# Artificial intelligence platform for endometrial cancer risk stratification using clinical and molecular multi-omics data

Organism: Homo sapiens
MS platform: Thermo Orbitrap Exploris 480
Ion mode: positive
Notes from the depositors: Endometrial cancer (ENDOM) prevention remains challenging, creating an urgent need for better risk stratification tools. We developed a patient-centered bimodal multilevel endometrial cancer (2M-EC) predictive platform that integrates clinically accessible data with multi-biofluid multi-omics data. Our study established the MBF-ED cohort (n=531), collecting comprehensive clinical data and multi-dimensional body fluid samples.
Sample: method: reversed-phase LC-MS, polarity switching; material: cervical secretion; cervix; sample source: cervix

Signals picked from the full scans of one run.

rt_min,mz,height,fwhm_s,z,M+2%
0.14,119.019,1.1e6,18,-,-
0.14,81.070,1.1e6,5,-,-
0.18,81.070,1.1e6,4,-,-
0.18,88.023,5.0e5,7,-,-
0.26,81.070,1.1e6,5,-,-
0.30,84.044,6.2e5,28,-,-
0.36,81.070,9.7e5,5,-,-
0.40,72.937,7.9e5,24,-,-
0.40,88.023,4.9e5,5,-,-
0.43,118.123,6.0e5,12,-,-
0.44,74.060,5.3e5,21,-,-
0.49,70.013,1.1e6,14,-,-
0.52,81.070,1.0e6,7,-,-
0.58,79.018,3.6e6,12,-,-
0.58,261.031,2.3e6,3,-,-
0.58,258.998,2.0e6,3,1,13
0.58,277.008,1.3e6,3,-,-
0.58,82.014,1.3e6,2,-,-
0.58,143.055,9.7e5,4,-,-
0.58,162.066,8.6e5,5,-,-
0.58,82.998,4.5e5,3,-,-
0.58,285.009,4.0e5,2,-,-
0.58,240.987,3.9e5,2,-,-
0.59,143.036,1.9e6,6,1,-
0.59,288.992,1.5e6,2,-,-
0.59,184.082,1.5e6,5,-,-
0.59,325.023,1.2e6,2,-,-
0.59,163.063,1.2e6,5,-,-
0.59,404.993,1.1e6,3,-,-
0.59,322.990,1.1e6,3,1,-
0.59,184.046,1.1e6,5,-,-
0.59,165.051,7.7e5,4,-,-
0.59,143.019,7.6e5,5,-,-
0.59,452.998,7.3e5,3,-,-
0.59,221.087,6.5e5,4,-,-
0.59,203.113,6.3e5,5,-,-
0.59,165.001,5.8e5,3,-,-
0.59,341.000,4.8e5,3,-,-
0.59,370.995,3.8e5,2,-,-
0.60,244.954,1.1e6,2,-,-
